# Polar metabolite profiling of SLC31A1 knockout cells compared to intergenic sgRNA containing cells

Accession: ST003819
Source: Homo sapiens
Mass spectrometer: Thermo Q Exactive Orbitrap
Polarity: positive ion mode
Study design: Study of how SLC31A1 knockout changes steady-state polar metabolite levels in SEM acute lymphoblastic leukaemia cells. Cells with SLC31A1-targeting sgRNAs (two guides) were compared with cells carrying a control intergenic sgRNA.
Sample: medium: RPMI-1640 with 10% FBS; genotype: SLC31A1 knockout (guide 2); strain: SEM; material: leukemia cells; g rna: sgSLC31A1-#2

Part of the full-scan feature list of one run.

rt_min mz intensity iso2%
8.34 209.092 2.7e5 -
8.34 359.038 2.4e5 -
8.34 151.050 1.8e5 -
8.34 191.082 1.8e5 -
8.34 104.034 1.8e5 -
8.34 227.066 1.7e5 -
8.34 126.055 1.6e5 -
8.34 406.131 1.6e5 -
8.34 163.079 1.4e5 -
8.34 131.118 1.3e5 -
8.34 384.149 1.3e5 -
8.34 362.107 1.3e5 -
8.34 140.082 1.2e5 -
8.34 198.040 9.7e4 -
8.36 189.037 9.7e5 -
8.36 170.129 8.1e5 -
8.36 227.102 6.3e5 -
8.36 363.070 5.7e5 -
8.36 262.092 5.3e5 -
8.36 142.050 4.0e5 -
8.36 180.087 3.6e5 -
8.36 358.114 3.5e5 -
8.36 350.108 3.5e5 -
8.36 356.098 3.3e5 -
8.36 105.074 3.0e5 -
8.36 158.081 3.0e5 -
8.36 245.113 2.4e5 -
8.36 361.208 2.1e5 -
8.36 294.081 2.0e5 -
8.36 350.120 2.0e5 -
8.36 168.065 1.8e5 -
8.36 443.072 1.5e5 -
8.36 150.055 1.4e5 -
8.36 362.073 1.4e5 -
8.36 344.064 1.4e5 -
8.36 379.043 1.3e5 -
8.36 379.029 1.2e5 -
8.36 286.092 1.2e5 -
8.36 291.021 1.1e5 -
8.36 325.092 1.1e5 -
8.36 165.051 1.1e5 -
8.38 328.104 1.1e6 -
8.38 344.090 1.0e6 -
8.38 173.021 9.9e5 -
8.38 178.071 9.3e5 -
8.38 203.102 6.4e5 -
8.38 98.984 6.4e5 -
8.38 413.126 5.8e5 -
8.38 326.088 5.6e5 -
8.38 160.060 5.4e5 -
8.38 212.103 3.9e5 -
8.38 349.033 3.9e5 -
8.38 285.013 2.9e5 -
8.38 331.044 2.8e5 -
8.38 293.097 2.3e5 -
8.38 332.097 2.2e5 -
8.38 349.020 1.6e5 -
8.38 126.091 1.6e5 -
8.38 366.115 1.3e5 -
8.38 290.087 1.3e5 -
8.38 347.017 1.1e5 -
8.38 270.060 1.0e5 -
8.38 257.077 1.0e5 -
8.38 155.010 9.5e4 -
8.40 333.059 1.0e6 -
8.40 90.055 7.3e5 -
8.40 327.108 4.3e5 -
8.40 140.011 3.2e5 -
8.40 332.063 2.9e5 -
8.40 260.076 2.6e5 -
8.40 276.107 2.3e5 -
8.40 293.067 2.1e5 -
8.40 355.072 1.8e5 -
8.40 183.040 1.8e5 -
8.40 291.118 1.7e5 -
8.40 413.062 1.4e5 -
8.40 288.071 1.4e5 -
8.40 262.049 1.4e5 -
8.40 173.117 1.3e5 -
8.40 761.585 1.3e5 -
8.40 392.118 1.2e5 -
8.40 367.030 1.2e5 -
8.42 106.086 1.0e6 -
8.42 303.049 9.6e5 -
8.42 230.066 4.5e5 -
8.42 297.097 2.9e5 -
8.42 319.022 2.8e5 -
8.42 951.154 2.6e5 -
8.42 275.087 2.6e5 -
8.42 212.013 2.6e5 -
8.42 302.052 2.5e5 -
8.42 212.109 2.3e5 -
8.42 259.092 2.0e5 -
8.42 666.131 2.0e5 -
8.42 281.067 1.8e5 -
8.42 147.076 1.8e5 -
8.42 320.097 1.5e5 -
8.42 337.019 1.4e5 -
8.42 334.113 1.2e5 -
8.44 199.071 9.5e5 -
8.44 132.065 7.1e5 -
8.44 125.035 6.5e5 -
8.44 181.061 3.9e5 -
8.44 234.097 2.7e5 -
8.44 680.478 1.8e5 -
8.44 349.091 1.5e5 -
8.44 325.061 1.1e5 -
8.46 208.060 5.6e5 -
8.46 245.079 5.5e5 -
8.46 211.019 4.1e5 -
8.46 333.081 3.0e5 -
8.46 166.061 2.6e5 -
8.46 148.039 2.1e5 -
8.46 300.994 2.0e5 -
8.46 221.092 1.9e5 -
8.46 120.044 1.9e5 -
8.46 161.071 1.8e5 -
8.46 472.239 1.7e5 -
8.46 166.097 1.6e5 -
8.46 325.031 1.6e5 -
8.46 388.104 1.5e5 -
8.46 115.050 1.5e5 -
8.46 261.071 1.4e5 -
8.46 162.055 1.4e5 -
8.46 271.043 1.1e5 -
8.46 134.060 1.1e5 -
8.46 322.058 1.1e5 -
8.46 420.331 1.0e5 -
8.48 190.071 7.8e5 -
8.48 166.050 6.3e5 -
8.48 190.050 5.6e5 -
8.48 305.001 4.2e5 -
8.48 138.055 3.8e5 -
8.48 216.086 3.5e5 -
8.48 239.103 3.4e5 -
8.48 194.102 2.0e5 -
8.48 228.123 1.6e5 -
8.48 198.076 1.4e5 -
8.48 134.081 1.4e5 -
8.48 405.107 1.3e5 -
8.48 355.041 1.1e5 -
8.50 258.058 4.6e5 -
8.50 266.063 3.5e5 -
8.50 174.087 3.1e5 -
8.50 84.044 2.7e5 -
8.50 181.008 2.1e5 -
8.50 180.065 1.3e5 -
8.50 163.050 9.9e4 -
8.52 250.092 1.1e6 -
8.52 213.094 4.8e5 -
8.52 240.142 4.2e5 -
8.52 148.097 3.2e5 -
8.52 332.075 2.5e5 -
8.52 273.058 2.2e5 -
8.52 136.062 2.1e5 -
8.52 154.086 2.0e5 -
8.52 124.039 1.8e5 -
8.52 183.099 1.6e5 -
8.52 262.144 1.4e5 -
8.52 375.090 1.4e5 -
8.52 255.048 1.3e5 -
8.52 229.118 1.3e5 -
8.52 304.102 1.3e5 -
8.52 172.097 1.2e5 -
8.52 345.080 1.2e5 -
8.54 168.069 2.8e5 -
8.54 172.024 2.4e5 -
8.54 162.040 2.2e5 -
8.54 264.107 2.0e5 -
8.54 282.118 1.7e5 -
8.54 338.341 1.6e5 -
8.54 100.039 1.3e5 -
8.54 252.048 1.2e5 -
8.54 213.039 1.1e5 -
8.55 319.042 3.1e5 -
8.55 312.071 1.8e5 -
8.55 220.133 1.7e5 -
8.55 366.976 1.6e5 -
8.55 287.076 1.5e5 -
8.55 348.055 1.4e5 -
8.55 302.086 1.3e5 -
8.55 347.058 1.2e5 -
8.55 230.027 1.1e5 -
8.55 262.003 1.1e5 -
8.57 263.000 3.3e5 -
8.57 440.943 1.5e5 -
8.57 340.977 1.3e5 -
8.57 236.113 1.3e5 -
8.59 298.113 8.7e5 -
8.59 227.055 6.1e5 -
8.59 336.022 5.5e5 -
8.59 197.045 2.8e5 -
8.59 344.993 2.1e5 -
8.59 139.039 1.9e5 -
8.59 563.110 1.9e5 -
8.59 182.045 1.8e5 -
8.59 183.086 1.8e5 -
8.59 322.106 1.7e5 -
8.59 183.029 1.7e5 -
8.59 228.050 1.5e5 -
8.59 287.059 1.4e5 -
8.59 80.948 1.2e5 -
8.59 193.095 1.2e5 -
8.61 258.044 1.1e6 -
8.61 200.055 6.6e5 -
8.61 246.061 6.6e5 -
8.61 147.040 5.1e5 -
8.61 263.076 4.8e5 -
8.61 288.055 4.6e5 -
8.61 193.054 4.0e5 -
8.61 245.065 3.9e5 -
8.61 209.044 3.1e5 -
8.61 257.048 3.0e5 -
8.61 233.066 2.9e5 -
8.61 215.055 2.8e5 -
8.61 364.016 1.9e5 -
8.61 113.023 1.7e5 -
8.61 208.045 1.6e5 -
8.61 121.028 1.5e5 -
8.61 264.071 1.5e5 -
8.61 418.961 1.5e5 -
8.61 342.102 1.4e5 -
8.61 171.029 1.3e5 -
8.61 137.023 1.2e5 -
8.61 268.102 1.1e5 -
8.63 391.052 2.9e5 -
8.63 157.050 2.7e5 -
8.63 179.034 1.9e5 -
8.63 293.010 1.9e5 -
8.63 552.059 1.8e5 -
8.63 312.092 1.6e5 -
8.63 125.023 1.5e5 -
8.63 191.066 1.4e5 -
8.63 257.066 1.4e5 -
8.63 335.025 1.3e5 -
8.63 263.087 1.2e5 -
8.63 240.050 1.0e5 -
8.63 313.982 9.7e4 -
8.65 446.053 9.7e5 -
8.65 340.047 9.3e5 -
8.65 709.071 9.2e5 -
8.65 444.056 8.8e5 -
8.65 499.056 7.8e5 -
8.65 448.050 6.6e5 -
8.65 501.053 6.1e5 -
8.65 497.059 6.0e5 -
8.65 336.053 5.7e5 -
8.65 179.040 4.4e5 -
8.65 342.044 4.2e5 -
8.65 177.043 4.0e5 -
8.65 442.059 3.5e5 -
8.65 393.049 3.4e5 -
8.65 450.047 3.4e5 -
8.65 285.047 3.3e5 -
8.65 210.061 3.2e5 -
8.65 503.051 3.0e5 -
8.65 283.049 2.5e5 -
8.65 287.044 2.4e5 -
8.65 707.074 2.2e5 -
8.65 495.062 2.1e5 -
8.65 660.063 1.9e5 -
8.65 392.011 1.9e5 -
8.65 366.032 1.9e5 -
8.65 395.046 1.9e5 -
8.65 658.065 1.7e5 -
8.65 721.053 1.5e5 -
8.65 181.037 1.5e5 -
8.65 662.060 1.1e5 -
8.65 205.118 1.1e5 -
8.65 434.935 9.7e4 -
8.65 79.229 9.6e4 -
8.65 296.097 9.5e4 -
8.67 167.034 3.2e5 -
8.67 174.040 2.1e5 -
8.67 190.034 1.9e5 -
8.67 554.055 1.4e5 -
8.67 389.056 1.4e5 -
8.67 607.059 1.3e5 -
8.67 553.058 1.2e5 -
8.67 221.102 1.2e5 -
8.67 214.032 1.1e5 -
8.67 215.016 1.1e5 -
8.67 603.065 1.0e5 -
8.67 344.041 1.0e5 -
8.69 218.066 9.5e5 -
8.69 302.070 2.5e5 -
8.69 219.050 2.0e5 -
8.69 201.039 1.9e5 -
8.69 236.998 1.7e5 -
8.69 151.039 1.6e5 -
8.69 146.045 1.5e5 -
8.69 277.053 1.0e5 -
8.71 274.092 1.1e6 -
8.71 203.055 1.0e6 -
8.71 148.060 7.1e5 -
8.71 206.066 6.1e5 -
8.71 143.034 5.6e5 -
8.71 238.092 5.5e5 -
8.71 174.998 3.9e5 -
8.71 185.044 3.8e5 -
8.71 314.084 3.8e5 -
8.71 155.034 3.6e5 -
8.71 221.065 2.4e5 -
8.71 198.097 1.7e5 -
8.71 173.044 1.7e5 -
8.71 319.063 1.4e5 -
8.71 187.108 1.4e5 -
8.71 118.050 1.2e5 -
8.71 176.055 1.1e5 -
8.71 307.026 1.1e5 -
8.71 256.102 1.0e5 -
8.71 169.050 9.6e4 -
8.73 285.058 7.3e5 -
8.73 231.097 6.3e5 -
8.73 261.058 4.9e5 -
8.73 208.081 4.6e5 -
8.73 183.076 3.7e5 -
8.73 130.050 3.4e5 -
8.73 212.014 2.6e5 -
8.73 236.014 2.5e5 -
8.73 291.068 2.4e5 -
8.73 401.214 2.0e5 -
8.73 301.032 1.0e5 -
8.73 275.123 1.0e5 -
8.75 292.102 4.5e5 -
8.75 112.039 4.1e5 -
8.75 187.071 4.0e5 -
8.75 191.102 1.9e5 -
8.75 213.087 1.8e5 -
8.75 234.185 1.6e5 -
8.75 230.113 1.3e5 -
8.75 581.009 1.1e5 -
8.75 275.135 1.0e5 -
8.77 375.198 5.7e5 -
8.77 332.146 3.8e5 -
8.77 277.102 2.4e5 -
8.77 328.113 2.2e5 -
8.77 122.024 1.7e5 -
8.77 277.179 1.7e5 -
8.77 317.181 1.7e5 -
8.77 225.050 1.5e5 -
8.77 291.118 1.4e5 -
8.77 147.168 1.4e5 -
8.77 191.111 1.1e5 -
8.77 209.003 1.1e5 -
8.77 160.097 1.0e5 -
8.79 170.045 8.0e5 -
8.79 332.095 4.1e5 -
8.79 261.121 1.5e5 -
8.79 169.134 1.0e5 -
8.81 250.988 2.5e5 -
8.81 165.078 2.1e5 -
8.81 259.025 2.0e5 -
8.81 82.052 1.5e5 -
8.81 270.034 1.5e5 -
8.83 117.076 5.2e5 -
8.83 165.082 4.9e5 -
8.83 157.074 4.3e5 -
8.83 231.047 3.4e5 -
8.83 165.032 2.9e5 -
8.83 84.044 2.7e5 -
8.83 268.036 2.4e5 -
8.83 118.075 1.2e5 -
8.83 178.059 1.2e5 -
8.83 280.038 1.1e5 -
8.84 74.096 1.0e6 -
8.84 310.113 5.7e5 -
8.84 133.074 5.2e5 -
8.84 361.087 4.0e5 -
8.84 117.082 3.4e5 -
8.84 100.055 2.0e5 -
8.84 89.068 1.8e5 -
8.84 440.060 1.5e5 -
8.84 137.071 1.3e5 -
8.84 664.455 1.3e5 -
8.86 124.073 3.5e5 -
8.86 218.114 3.2e5 -
8.86 88.060 3.1e5 -
8.86 255.058 2.4e5 -
8.86 414.064 2.0e5 -
8.86 112.087 2.0e5 -
8.86 251.046 1.7e5 -
8.86 102.071 1.5e5 -
8.86 205.086 1.3e5 -
8.86 163.087 1.1e5 -
8.88 284.106 7.0e5 -
8.88 129.065 6.9e5 -
8.88 175.072 4.1e5 -
8.88 258.132 3.7e5 -
8.88 132.116 2.9e5 -
8.88 132.035 2.4e5 -
8.88 156.084 2.1e5 -
8.88 221.018 1.6e5 -
8.88 270.110 1.5e5 -
8.88 120.044 1.5e5 -
8.88 138.066 1.5e5 -
8.88 120.095 1.5e5 -
8.88 70.065 1.3e5 -
8.88 283.109 1.2e5 -
8.88 452.321 1.2e5 -
